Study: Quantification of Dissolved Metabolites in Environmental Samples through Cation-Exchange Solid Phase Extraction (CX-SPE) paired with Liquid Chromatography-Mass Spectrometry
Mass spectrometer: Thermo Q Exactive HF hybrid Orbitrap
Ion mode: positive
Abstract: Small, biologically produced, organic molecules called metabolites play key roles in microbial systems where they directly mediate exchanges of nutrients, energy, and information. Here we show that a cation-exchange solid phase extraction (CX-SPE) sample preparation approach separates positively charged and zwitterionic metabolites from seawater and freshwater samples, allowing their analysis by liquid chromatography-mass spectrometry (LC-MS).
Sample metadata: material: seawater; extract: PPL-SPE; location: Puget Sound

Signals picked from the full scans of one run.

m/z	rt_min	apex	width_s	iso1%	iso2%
225.207	2.35	1.9e5	53	-	-
214.099	2.40	2.1e5	38	-	-
209.102	2.52	3.4e5	13	10	-
72.081	2.54	2.8e5	22	-	-
254.160	2.54	2.1e5	13	13	-
96.045	2.54	1.4e5	18	-	-
139.050	2.57	1.6e5	55	-	-
121.040	2.60	2.1e5	52	-	-
214.099	2.74	1.9e5	61	-	-
678.996	2.82	1.6e5	13	-	-
144.982	2.83	3.6e6	8	5	47
411.989	2.83	1.4e6	11	5	42
429.016	2.83	1.3e6	11	7	46
233.915	2.83	1.1e6	7	5	89
250.941	2.83	9.2e5	7	4	81
162.009	2.83	8.1e5	8	4	49
353.936	2.83	6.7e5	10	-	-
456.026	2.83	5.0e5	12	7	43
397.973	2.83	3.3e5	11	-	-
355.934	2.83	3.2e5	11	-	-
370.962	2.83	3.2e5	11	-	-
500.922	2.83	2.6e5	7	-	-
324.846	2.83	2.6e5	6	-	-
502.920	2.83	2.3e5	7	-	-
237.911	2.83	2.2e5	7	-	-
179.035	2.83	2.0e5	7	-	-
341.872	2.83	1.9e5	6	-	-
322.847	2.83	1.7e5	5	-	-
254.938	2.83	1.7e5	7	-	-
399.971	2.83	1.6e5	10	-	-
339.874	2.83	1.5e5	6	-	-
372.961	2.83	1.4e5	10	-	-
85.077	2.85	3.3e5	4	-	-
72.081	3.13	2.6e5	162	-	-
138.128	3.26	3.1e5	25	11	-
239.175	3.27	5.9e5	37	15	-
354.098	3.27	3.1e5	254	-	-
309.041	3.43	2.7e6	312	-	-
296.045	3.43	7.4e5	253	-	-
85.077	3.44	3.3e5	4	-	-
171.084	3.54	2.2e6	24	7	-
153.074	3.54	1.3e6	24	8	-
382.130	3.54	2.0e5	220	14	-
268.014	3.54	1.4e5	326	-	-
229.096	3.66	1.3e5	8	-	-
105.045	3.83	1.4e5	222	-	-
150.112	3.90	4.4e5	5	-	-
111.092	3.90	3.6e5	5	8	-
166.123	3.91	1.9e5	5	-	-
110.060	3.91	1.3e5	22	-	-
190.123	4.07	1.3e5	18	-	-
87.056	4.26	2.4e5	56	-	-
88.076	4.29	2.5e5	422	-	-
156.138	4.45	2.1e5	24	10	-
250.988	4.59	2.6e6	361	-	-
265.003	4.59	2.3e5	289	-	-
383.153	4.67	3.6e5	36	16	-
130.159	4.71	2.2e6	29	9	-
319.054	4.73	2.4e5	20	8	-
105.045	4.73	1.4e5	139	-	-
117.114	4.77	5.1e5	16	-	-
107.967	4.77	3.2e5	15	-	-
180.109	4.77	3.1e5	15	-	-
120.081	4.87	6.2e5	12	9	-
166.086	4.87	6.1e5	12	9	-
128.131	4.98	1.8e5	16	9	-
174.136	4.99	2.2e5	16	11	-
96.045	5.07	2.2e5	12	-	-
136.062	5.07	1.6e5	22	-	-
87.056	5.32	2.3e5	27	-	-
81.045	5.34	2.1e5	119	-	-
276.196	5.40	2.1e5	354	-	-
116.107	5.51	3.2e5	21	-	-
72.081	5.59	2.5e5	6	-	-
101.071	5.59	1.8e5	13	-	-
146.117	5.80	6.4e5	31	8	-
87.056	5.81	2.4e5	60	-	-
441.270	5.83	1.7e5	339	-	-
130.159	5.92	2.5e5	185	-	-
141.074	6.05	4.9e6	25	6	2
142.080	6.05	1.6e6	25	7	-
199.127	6.05	4.1e5	25	-	-
383.217	6.05	2.9e5	348	-	-
138.055	6.05	1.4e5	26	-	-
412.390	6.17	1.3e5	4	-	-
85.077	6.22	2.0e5	4	-	-
132.102	6.57	1.8e5	13	-	-
132.102	6.72	3.7e5	16	7	-
101.071	6.77	2.1e5	69	-	-
95.061	6.79	2.2e6	241	-	-
93.022	6.79	2.0e5	17	-	-
225.207	6.85	1.8e5	120	17	-
93.041	6.87	1.6e5	297	-	-
62.061	6.93	2.1e5	59	-	-
153.077	6.97	2.0e5	16	-	-
127.073	6.97	1.3e5	289	-	-
85.077	7.08	2.9e5	6	-	-
98.072	7.12	8.9e5	4	-	-
101.071	7.12	8.1e5	4	-	-
110.072	7.12	4.5e5	87	-	-
87.092	7.12	4.3e5	4	-	-
97.076	7.12	3.9e5	4	-	-
140.082	7.12	2.8e5	4	-	-
122.071	7.12	2.7e5	4	-	-
136.087	7.12	2.3e5	4	-	-
154.097	7.12	2.0e5	4	-	-
151.098	7.12	2.0e5	4	-	-
102.067	7.12	1.9e5	4	-	-
126.066	7.12	1.7e5	4	-	-
163.098	7.12	1.6e5	4	-	-
149.082	7.12	1.6e5	4	-	-
127.087	7.12	1.4e5	4	-	-
118.123	7.16	2.7e5	22	8	-
133.099	7.20	3.9e5	15	9	-
87.094	7.23	1.8e5	16	-	-
96.064	7.23	1.3e5	241	-	-
340.083	7.31	2.5e5	403	-	-
93.022	7.31	2.0e5	31	-	-
368.098	7.32	6.8e5	412	-	-
60.045	7.37	3.9e5	45	-	-
213.094	7.43	1.5e5	45	-	-
87.092	7.49	1.8e7	4	-	-
101.071	7.49	1.1e7	4	-	-
73.077	7.49	9.9e6	4	-	-
112.087	7.49	9.8e6	4	5	-
111.092	7.49	7.6e6	4	-	-
97.076	7.49	7.0e6	4	-	-
98.072	7.49	6.6e6	4	-	-
85.077	7.49	3.6e6	4	-	-
124.087	7.49	3.0e6	4	6	-
126.103	7.49	1.9e6	4	-	-
129.102	7.49	1.8e6	4	-	-
110.072	7.49	1.8e6	4	-	-
140.082	7.49	1.8e6	4	-	-
115.087	7.49	1.6e6	4	-	-
113.108	7.49	1.5e6	4	-	-
122.071	7.49	1.5e6	4	-	-
102.067	7.49	1.4e6	4	-	-
154.097	7.49	1.3e6	4	-	-
99.092	7.49	1.3e6	4	-	-
136.087	7.49	1.2e6	4	-	-
151.098	7.49	1.1e6	4	-	-
186.124	7.49	1.1e6	150	10	-
127.087	7.49	9.7e5	4	-	-
100.087	7.49	9.2e5	4	-	-
163.098	7.49	8.8e5	4	-	-
103.087	7.49	8.7e5	4	-	-
84.056	7.49	8.2e5	4	-	-
168.113	7.49	7.9e5	4	-	-
165.114	7.49	7.7e5	4	-	-
139.098	7.49	7.7e5	8	-	-
150.103	7.49	7.5e5	4	-	-
138.103	7.49	7.0e5	4	-	-
125.082	7.49	7.0e5	278	-	-
113.071	7.49	6.7e5	4	-	-
109.076	7.49	6.4e5	4	-	-
145.097	7.49	6.3e5	5	-	-
126.066	7.49	6.1e5	4	-	-
89.071	7.49	5.9e5	4	-	-
149.082	7.49	5.7e5	4	-	-
99.056	7.49	5.7e5	4	-	-
190.108	7.49	5.6e5	4	-	-
181.108	7.49	5.5e5	7	-	-
117.066	7.49	5.5e5	4	-	-
175.098	7.49	5.4e5	5	-	-
125.071	7.49	5.3e5	4	-	-
142.097	7.49	5.3e5	4	-	-
148.087	7.49	5.0e5	4	-	-
167.093	7.49	5.0e5	5	-	-
178.108	7.49	4.9e5	4	-	-
128.082	7.49	4.8e5	4	-	-
177.113	7.49	4.7e5	7	-	-
166.098	7.49	4.6e5	4	-	-
131.082	7.49	4.4e5	6	-	-
86.061	7.49	4.0e5	4	-	-
152.082	7.49	4.0e5	4	-	-
114.066	7.49	3.9e5	6	-	-
156.077	7.49	3.7e5	4	-	-
140.118	7.49	3.7e5	5	-	-
195.123	7.49	3.5e5	4	-	-
108.056	7.49	3.4e5	9	-	-
139.086	7.49	3.3e5	4	-	-
138.066	7.49	3.3e5	4	-	-
143.118	7.49	3.1e5	6	-	-
70.066	7.49	2.9e5	4	-	-
216.124	7.49	2.9e5	5	-	-
189.113	7.49	2.7e5	4	-	-
144.077	7.49	2.6e5	4	-	-
176.093	7.49	2.6e5	7	-	-
153.077	7.49	2.6e5	5	-	-
81.045	7.49	2.5e5	63	7	-
71.061	7.49	2.5e5	4	-	-
143.081	7.49	2.5e5	5	-	-
232.119	7.49	2.1e5	4	-	-
231.134	7.49	2.0e5	40	-	-
134.071	7.49	2.0e5	5	-	-
162.103	7.49	2.0e5	8	-	-
157.097	7.49	1.9e5	4	-	-
141.113	7.49	1.9e5	5	-	-
123.092	7.49	1.8e5	4	-	-
